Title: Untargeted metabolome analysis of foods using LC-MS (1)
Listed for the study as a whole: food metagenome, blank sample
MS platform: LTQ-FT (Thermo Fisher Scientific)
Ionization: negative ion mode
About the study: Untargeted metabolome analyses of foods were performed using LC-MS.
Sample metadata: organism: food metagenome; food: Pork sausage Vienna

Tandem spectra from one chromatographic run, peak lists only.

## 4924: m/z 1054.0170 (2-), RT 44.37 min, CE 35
High (> 20 %): 1036.2823 | Mid (5–20 %): 1027.3628,1023.1997,1037.1536 | Low (≤ 5 %): 1014.5586,1028.0942,1013.8632,701.2471,1005.0977,1031.9919,1006.0326

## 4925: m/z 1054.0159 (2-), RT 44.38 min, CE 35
High (> 20 %): 1035.9764,1027.1509 | Mid (5–20 %): 1036.6812,1021.0374,1023.0537,1031.9204 | Low (≤ 5 %): 1014.0713,942.5012,1111.4216,1012.1013,1030.2209,1018.2805

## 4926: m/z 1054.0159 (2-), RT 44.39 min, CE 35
High (> 20 %): 1036.5298,1037.2079 | Mid (5–20 %): 1028.1743,1027.5381,1030.8010,1023.5537,1014.5696 | Low (≤ 5 %): 1021.7708,1032.4373,1012.9482,1005.3562,942.4340,1006.0957,1015.6538,1112.4045

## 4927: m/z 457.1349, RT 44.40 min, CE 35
High (> 20 %): 148.9509,355.0179,413.1983 | Mid (5–20 %): 313.1343,307.0939,439.0946,306.2610,388.8456,421.1208,437.0827,386.2167,395.2207,295.1198 | Low (≤ 5 %): 372.2105,163.1229,438.3054,399.2099,440.1515,292.1674,354.0576,411.1310,130.0526,269.2427,394.4117,232.9649,427.0551,442.0507

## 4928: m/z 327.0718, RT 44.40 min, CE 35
High (> 20 %): 128.9889,197.0428 | Mid (5–20 %): 309.2427,312.1530,135.0775,283.1296,311.2172 | Low (≤ 5 %): 176.0789,291.0558,101.0370,161.0075,174.9921,133.9908,192.1411

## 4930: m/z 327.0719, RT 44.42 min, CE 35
High (> 20 %): 128.9285,197.0298 | Mid (5–20 %): 160.9980,283.1913,311.1832,176.0705,135.0241 | Low (≤ 5 %): 284.2230,309.1188,290.9674,312.0793,268.2162,149.1197,216.0954,229.1052,146.9210

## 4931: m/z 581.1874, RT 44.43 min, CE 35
High (> 20 %): 413.2885,166.9889 | Mid (5–20 %): 534.8959,563.2669 | Low (≤ 5 %): 420.2113,562.2540,546.5577,500.1785,461.9705,472.2178,497.2017,299.2100,431.4218,564.5511,559.0311,545.3637,444.0308,224.1813,513.2575,401.1494,522.3399,225.0438,271.2196,377.4284

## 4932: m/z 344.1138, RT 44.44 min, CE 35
High (> 20 %): 326.1140

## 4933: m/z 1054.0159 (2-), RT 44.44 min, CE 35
High (> 20 %): 1036.6665 | Mid (5–20 %): 1027.7727,1023.3612 | Low (≤ 5 %): 1014.4149,1005.7192,1021.3159,1032.5544,1015.1823,1024.2111,1022.3302,701.4422,1030.5671,943.4028,1019.5858,942.3453

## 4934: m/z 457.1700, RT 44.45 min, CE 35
High (> 20 %): 149.0233,411.0977,394.9005,355.0367 | Mid (5–20 %): 313.0990,307.1660,413.3197,438.2917,421.3508,147.1449,306.1773,418.9565,295.0469,254.3067 | Low (≤ 5 %): 351.9946,162.8658,439.2982,369.8152,415.2602,414.0414,398.3260,348.1297,367.1519,379.2591,397.2735,213.0318,324.8940,272.0630

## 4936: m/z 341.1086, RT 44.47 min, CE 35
High (> 20 %): 178.9897,160.9395 | Mid (5–20 %): 118.9608,143.0014,112.9770,130.8444,100.8871 | Low (≤ 5 %): 149.0137,323.2501,125.0406,280.8082

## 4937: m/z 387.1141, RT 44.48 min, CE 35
High (> 20 %): 341.1391

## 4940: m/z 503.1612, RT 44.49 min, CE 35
High (> 20 %): 323.1009,179.0759,161.0313,467.2430 | Mid (5–20 %): 459.3761,457.0247,358.8650,221.0260,425.0987,401.0930,397.8759,340.7219,143.0404,341.3824,461.4507,281.1260,437.0748,435.2997 | Low (≤ 5 %): 419.2760,465.4416,457.9778,383.2041,473.2937,466.2486,443.2166,185.1045,167.0877,395.2322

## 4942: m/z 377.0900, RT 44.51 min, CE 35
High (> 20 %): 341.1546,161.0469 | Mid (5–20 %): 178.9997 | Low (≤ 5 %): 215.1284,263.0313,331.1748,280.9230,164.1142,359.2213

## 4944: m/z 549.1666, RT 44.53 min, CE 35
High (> 20 %): 503.2355 | Mid (5–20 %): 443.0711 | Low (≤ 5 %): 341.0522,485.0306,405.0941,531.1104,374.9847,460.7893

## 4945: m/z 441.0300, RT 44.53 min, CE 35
High (> 20 %): 395.1180,321.0434,422.9398,397.2690 | Mid (5–20 %): 311.1142,413.1692,381.1069,345.0798,261.2093,396.2038,335.1638,403.3222,369.2197,303.2617,366.8600,271.2961 | Low (≤ 5 %): 404.0657,426.2594,288.9694,404.9259,277.3122,219.1141,256.9186,362.3382,327.0417,380.2995,259.2804,190.1810

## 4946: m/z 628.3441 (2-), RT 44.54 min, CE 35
High (> 20 %): 606.5941 | Mid (5–20 %): 548.0896,591.6671,613.4128 | Low (≤ 5 %): 597.6889,576.4399,539.4273,498.3740,619.3057,598.4983,533.2604

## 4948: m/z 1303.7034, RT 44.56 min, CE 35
High (> 20 %): 1281.1439,1227.8906,1285.1915,1279.2340,967.8708,1267.4795,963.1367,1259.5645,1282.3411 | Mid (5–20 %): 1276.8667,1225.7803,596.3585,1087.6349,1162.5984,1241.8510,939.5820 | Low (≤ 5 %): 447.1494

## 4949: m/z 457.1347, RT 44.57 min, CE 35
High (> 20 %): 355.0309,394.9684 | Mid (5–20 %): 422.0261,313.0908,413.2248,149.1272,356.1793,306.1659,142.8745,396.0199,440.3394,314.2542,143.9854,411.4047 | Low (≤ 5 %): 382.3098,183.1624,369.0778,412.1993,339.2718,349.2704,209.1915,244.9209,350.0625,420.2200,414.7030,426.2217,306.8351

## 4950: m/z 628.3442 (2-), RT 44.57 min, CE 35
High (> 20 %): 606.5965 | Mid (5–20 %): 547.8889,597.7313,548.5039,591.3800,613.5836,592.0481 | Low (≤ 5 %): 576.5268,533.1450,619.7012

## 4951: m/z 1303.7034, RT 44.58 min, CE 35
High (> 20 %): 1137.3599,1277.9590,1214.1625 | Mid (5–20 %): 1260.7401

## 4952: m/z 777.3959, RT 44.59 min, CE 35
High (> 20 %): 388.3262,516.3286,533.3893,664.6127,405.4276,735.5962 | Mid (5–20 %): 370.3235,240.0737,718.3295,733.2662,759.5370,646.9950,691.2571,758.8129 | Low (≤ 5 %): 371.3855,241.1679,517.3511,653.8004,518.3901,649.4763,575.2328,715.6663,710.4022,346.0041,716.3155,515.2286,277.3265,255.2489

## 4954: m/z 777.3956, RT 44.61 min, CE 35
High (> 20 %): 388.2344,516.4129,533.4301,664.3704,735.5600,240.0680,370.2688 | Mid (5–20 %): 759.2040,733.6580,760.3480,405.3685,756.1714,260.0940,517.4659,471.3913,472.3726 | Low (≤ 5 %): 241.1872,389.3875,490.2989,631.3502,728.7328,761.6011,731.0745,237.2443,257.1364,706.4506,768.2828,474.5451

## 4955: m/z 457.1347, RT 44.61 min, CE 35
High (> 20 %): 355.0100,394.8069,356.0811,413.1754 | Mid (5–20 %): 414.1886,148.9858,440.2101,422.0614,440.9175,142.9708,313.0231,409.3306,396.0610,269.0715,427.8811,368.0695,400.0431,307.2740,240.0442 | Low (≤ 5 %): 420.0370,314.1210,143.8829,423.2371,367.4083,371.2655,390.0774,426.0648,439.2081

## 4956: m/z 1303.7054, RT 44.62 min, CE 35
High (> 20 %): 1157.5453,1223.6367,1255.4933,1061.5234,1285.2610,1186.4119,1259.4568 | Mid (5–20 %): 1189.0490,1149.4783,1274.1666,838.4090,1269.6598,1281.6383

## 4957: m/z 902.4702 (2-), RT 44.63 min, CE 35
High (> 20 %): 880.7369,872.1926,731.6855,871.4624,797.7073 | Mid (5–20 %): 709.5882,576.5136,691.5585,881.6465,884.9058,775.6740,669.4048,893.4294,789.3662 | Low (≤ 5 %): 885.6238,766.8409,740.4653,598.7758,670.2772,718.4300,1463.7513,1446.5155,1484.6655,1197.7687,1420.1213,1464.5924,1198.6766,719.5332

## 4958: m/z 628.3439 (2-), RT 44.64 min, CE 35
High (> 20 %): 606.6362 | Mid (5–20 %): 591.4694,547.8873,613.5266,548.5230 | Low (≤ 5 %): 597.3661,597.9872,592.1106,576.6816,498.6354,532.9620

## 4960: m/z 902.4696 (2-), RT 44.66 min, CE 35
High (> 20 %): 880.5508,871.7064,731.5728,881.1647,709.4405 | Mid (5–20 %): 884.6022,576.3458,710.0754,691.6379,788.6059,797.5357,669.3146,1463.7794,669.9959,740.5003,798.1812,1464.5321,1197.7294,700.8766 | Low (≤ 5 %): 863.6671,887.2875,722.7591,806.1370,625.4755,577.0790,885.4920,718.4101,872.5950

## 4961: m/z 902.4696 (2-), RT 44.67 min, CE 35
High (> 20 %): 880.8225,731.7291,872.1487,871.4911,691.6698 | Mid (5–20 %): 709.6300,884.7826,576.4944,881.6705,885.5835,788.8515,723.1432,740.6769,1463.7765,797.3820,776.1666,732.4196,893.7701,669.9440 | Low (≤ 5 %): 775.3797,669.3400,718.5542,700.5826,1197.6399,798.0602,520.2349,766.8649,1465.6422

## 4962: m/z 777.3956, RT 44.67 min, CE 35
High (> 20 %): 388.2390,533.3854,516.2961,664.5870 | Mid (5–20 %): 759.5381,733.5987,370.4180,735.5406,405.4493,758.8422,471.4435,736.4617,734.2806,568.4252,240.0472,686.9169,755.4514 | Low (≤ 5 %): 749.8555,655.4546,711.5999,277.0769,517.5673,730.7136,531.8857,754.1229,453.3164,688.5358,620.7245

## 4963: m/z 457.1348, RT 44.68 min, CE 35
High (> 20 %): 354.8433,355.8805,421.8051,394.7059 | Mid (5–20 %): 413.1778,142.9513,414.2233,439.8548,313.1626,306.3715,149.0907,427.1996,189.9096,314.2181 | Low (≤ 5 %): 244.9670,396.1682,308.0271,272.2149,144.1410,426.1023,364.1707,307.2354,398.3462,420.2423,443.3034,311.2105,383.4210,442.4825

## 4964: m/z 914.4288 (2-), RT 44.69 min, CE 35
High (> 20 %): 883.4696,874.4192,892.4317 | Mid (5–20 %): 896.4027,865.9098,875.0443,823.8777,801.8964,897.0424,743.9716 | Low (≤ 5 %): 793.0924,814.9704,859.7257,784.6957,895.2488

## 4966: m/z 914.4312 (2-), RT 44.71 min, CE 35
High (> 20 %): 883.7255,874.6706,892.6877,896.6704 | Mid (5–20 %): 866.1526,875.5779,823.8986,744.3013,801.9442,884.5115 | Low (≤ 5 %): 793.0396,783.8422,824.7370,893.4861,815.4649,897.6105

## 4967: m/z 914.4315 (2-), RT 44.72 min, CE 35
High (> 20 %): 883.5197,874.5344,892.4231,896.5289 | Mid (5–20 %): 865.9752,824.0049,801.9596,792.9897,744.0134,815.0201 | Low (≤ 5 %): 893.1542,784.2543,774.8858,1586.6366

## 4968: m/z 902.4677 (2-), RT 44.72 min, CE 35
High (> 20 %): 880.7376,871.6060,731.5621 | Mid (5–20 %): 709.7328,797.5036,884.8194,691.5385,576.3401,669.3697,1463.5812,723.3231,872.5107,740.5823,700.6747,1464.7384 | Low (≤ 5 %): 775.8191,1197.3636,1388.0031,577.0446,1419.4982,1153.5912,1005.5623,718.1978,793.7338,373.1491,585.4754,1198.2498,520.1558

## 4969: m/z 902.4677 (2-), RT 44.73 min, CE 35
High (> 20 %): 880.7449,709.6487,871.5173,872.1879,731.4485,797.7514 | Mid (5–20 %): 576.3423,884.8173,691.6790,881.6293,732.1823,669.9003,775.7897,885.4899,1463.7155,1197.7407,740.6368 | Low (≤ 5 %): 1464.6622,520.0350,661.5872,780.8031,1387.6676,893.5842,682.5954,722.3281,1388.6995,894.1854,574.5137

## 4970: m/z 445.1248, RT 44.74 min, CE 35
High (> 20 %): 327.1570,385.1507,427.1982 | Mid (5–20 %): 401.1963,399.1212,383.2686,297.1680,299.2354,283.1392,426.3919,329.2788,342.2349,402.2323,358.0699,298.0178 | Low (≤ 5 %): 352.8976,265.3242,409.2085,418.0283,271.2872,341.2732,428.2150,355.1526,153.9845,162.1811,340.0493,240.1134,253.1641

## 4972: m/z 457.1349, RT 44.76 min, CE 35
High (> 20 %): 394.8459,355.1548,313.2444,413.1399,149.0990,438.4589,411.1423,440.3442,439.1408,178.9046,295.1860,354.2107,142.9751,419.2024,384.9203,412.0559,420.3775,339.9551 | Mid (5–20 %): 421.0471,383.0899,453.2074,361.0542,146.8646,185.1618,426.9266,227.0535,310.9080,368.9261

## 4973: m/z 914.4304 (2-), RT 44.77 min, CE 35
High (> 20 %): 883.4427,874.4655,892.4340,896.4213 | Mid (5–20 %): 823.9392,792.9296,884.0606,865.9981,801.9666,897.1124 | Low (≤ 5 %): 875.2476,893.0825,815.3599,744.1436,774.9487,868.7597

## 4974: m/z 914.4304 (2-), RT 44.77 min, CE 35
High (> 20 %): 883.6791,874.6875,892.7394,896.6175,866.1066 | Mid (5–20 %): 802.1628,824.2546,875.6848,815.0892,884.6215 | Low (≤ 5 %): 793.0493,744.6128,815.9012,753.6204

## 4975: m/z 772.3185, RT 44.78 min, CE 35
High (> 20 %): 740.3716 | Mid (5–20 %): 625.1815,657.0332,286.1317,496.2848 | Low (≤ 5 %): 763.4491,447.0842,600.9234,550.3922,528.0931,754.4475,659.3132,755.5438

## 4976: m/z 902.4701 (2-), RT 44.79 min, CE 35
High (> 20 %): 880.7944,871.7048,797.7001,709.5505,731.4945,576.4890 | Mid (5–20 %): 718.3242,669.5495,691.7136,884.8112,1463.7672,893.3864,806.0239,740.6866,722.4623,775.8350,836.0090,700.4952 | Low (≤ 5 %): 1484.7743,713.5535,1387.7094,1419.7648,607.2065,682.9376,616.2921,1467.8326,771.1131,723.0684

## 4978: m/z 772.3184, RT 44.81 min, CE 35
High (> 20 %): 740.2708 | Mid (5–20 %): 625.3345,657.3415,496.1917,415.2908,754.3375,286.1974 | Low (≤ 5 %): 726.0754,624.6372,580.3117,527.6345,681.9863,706.3077

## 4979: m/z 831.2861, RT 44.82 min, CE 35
High (> 20 %): 306.1514,786.6032,734.9761,813.2502,776.2758,812.0994 | Mid (5–20 %): 779.0816,524.4319,288.3171,772.6453,514.1797,544.5691,800.5003,340.4217,821.7834,296.3343,667.1872,621.9011,794.8437,783.7257,776.9157 | Low (≤ 5 %): 795.7678,809.4296,253.9790,506.2405,769.3226,701.9163,785.1235

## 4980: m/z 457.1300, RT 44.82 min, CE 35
High (> 20 %): 149.0477,355.1365,411.2230,439.3187,369.0623,313.2617,306.1657,389.0741,413.2853 | Mid (5–20 %): 437.1507,422.2821,283.1647,372.2711,267.3120,383.1248,399.2990,418.8122,373.9515,420.8523,343.3297,414.5032,368.2516,393.2803,289.0112,360.9471,420.0916,385.2602,297.1198

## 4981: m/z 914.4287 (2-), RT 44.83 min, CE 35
High (> 20 %): 883.7332,874.7411,893.0497,892.3475 | Mid (5–20 %): 896.3550,897.0173,866.3411,744.2817,793.1952,824.3011,815.1993,875.5679 | Low (≤ 5 %): 775.4283,853.5156,802.0335,826.2634,794.0724,802.6756

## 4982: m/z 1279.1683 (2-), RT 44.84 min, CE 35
High (> 20 %): 1257.4305 | Mid (5–20 %): 1248.4580,1235.5092 | Low (≤ 5 %): 1007.1222

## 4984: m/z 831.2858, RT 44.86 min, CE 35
High (> 20 %): 306.0422,787.2520,812.4890,813.4100 | Mid (5–20 %): 643.0186,508.7188,345.1098,785.9529,696.4711,407.3072,734.8419,384.2448,802.2501,488.0470,816.1412,463.3521,685.4238,558.6530,281.7147 | Low (≤ 5 %): 497.3961,708.5515,356.2730,729.7101,651.3814,784.6819,699.5717,301.2562

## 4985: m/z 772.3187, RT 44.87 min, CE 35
High (> 20 %): 740.3161 | Mid (5–20 %): 625.2393,754.5654,286.2128,657.1156,496.1415,705.2352 | Low (≤ 5 %): 742.6417,745.9813,652.9616,550.4806,728.4718,672.0556,637.3881,595.1663,734.1868,447.0555,415.1542,750.4551,580.6426,651.4753

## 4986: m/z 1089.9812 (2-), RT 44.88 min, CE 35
High (> 20 %): 1071.9808 | Mid (5–20 %): 1063.1270,1050.1149,1067.8301,929.5892 | Low (≤ 5 %): 920.5059,1072.8756,1213.6069,1002.3689,913.4376,993.5391

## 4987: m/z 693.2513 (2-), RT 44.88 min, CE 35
High (> 20 %): 675.5363,684.3651 | Mid (5–20 %): 1057.3351,685.0120 | Low (≤ 5 %): 1058.4113,537.2936,293.1365,676.4904,602.9968,674.4727,961.1204
